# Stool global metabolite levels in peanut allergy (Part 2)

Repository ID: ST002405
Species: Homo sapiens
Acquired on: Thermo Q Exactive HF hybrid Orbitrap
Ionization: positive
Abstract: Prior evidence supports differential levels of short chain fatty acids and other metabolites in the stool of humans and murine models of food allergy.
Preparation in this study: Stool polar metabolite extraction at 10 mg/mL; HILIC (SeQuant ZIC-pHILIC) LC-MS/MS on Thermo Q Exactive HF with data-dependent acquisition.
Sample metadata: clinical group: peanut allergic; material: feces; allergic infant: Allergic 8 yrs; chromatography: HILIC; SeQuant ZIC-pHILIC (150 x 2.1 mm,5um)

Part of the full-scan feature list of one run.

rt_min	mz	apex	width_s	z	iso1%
5.25	213.1240	1.9e5	14	-	-
5.25	231.1049	1.4e5	11	-	-
5.25	215.1400	1.2e5	16	-	-
5.25	299.1728	1.1e5	31	-	-
5.25	143.1014	1.0e5	8	-	-
5.27	234.1345	2.9e5	32	-	-
5.27	223.1077	2.3e5	26	-	-
5.27	97.0291	1.9e5	22	-	-
5.27	246.1707	1.4e5	36	-	-
5.27	310.1278	1.1e5	42	-	-
5.27	316.1405	1.1e5	30	-	-
5.27	214.0910	1.1e5	58	-	-
5.30	140.0822	4.3e5	17	-	-
5.30	174.1493	2.8e5	19	-	-
5.30	249.1706	2.1e5	27	-	-
5.30	187.0797	1.9e5	26	-	-
5.30	237.0991	1.9e5	19	-	-
5.30	306.1541	1.7e5	46	-	-
5.30	294.1533	1.6e5	22	-	-
5.30	345.1096	1.6e5	44	-	-
5.30	156.1023	1.2e5	11	-	-
5.30	204.0868	1.0e5	27	-	-
5.30	280.1193	1.0e5	40	-	-
5.30	282.1344	1.0e5	37	-	-
5.30	201.1123	9.7e4	14	-	-
5.30	236.0930	9.6e4	13	-	-
5.30	267.1333	9.4e4	26	-	-
5.30	118.0502	9.2e4	15	-	-
5.32	198.0764	4.6e5	28	-	-
5.32	155.0706	3.9e5	20	-	-
5.32	227.1029	3.3e5	23	-	-
5.32	342.1562	2.9e5	76	-	-
5.32	170.0927	2.3e5	16	-	-
5.32	289.0931	1.8e5	64	-	-
5.32	347.2421	1.8e5	16	-	-
5.32	253.1173	1.7e5	35	-	-
5.32	166.0727	1.6e5	11	-	-
5.32	252.1239	1.5e5	48	-	-
5.32	197.1288	1.5e5	20	-	-
5.32	197.0928	1.5e5	37	-	-
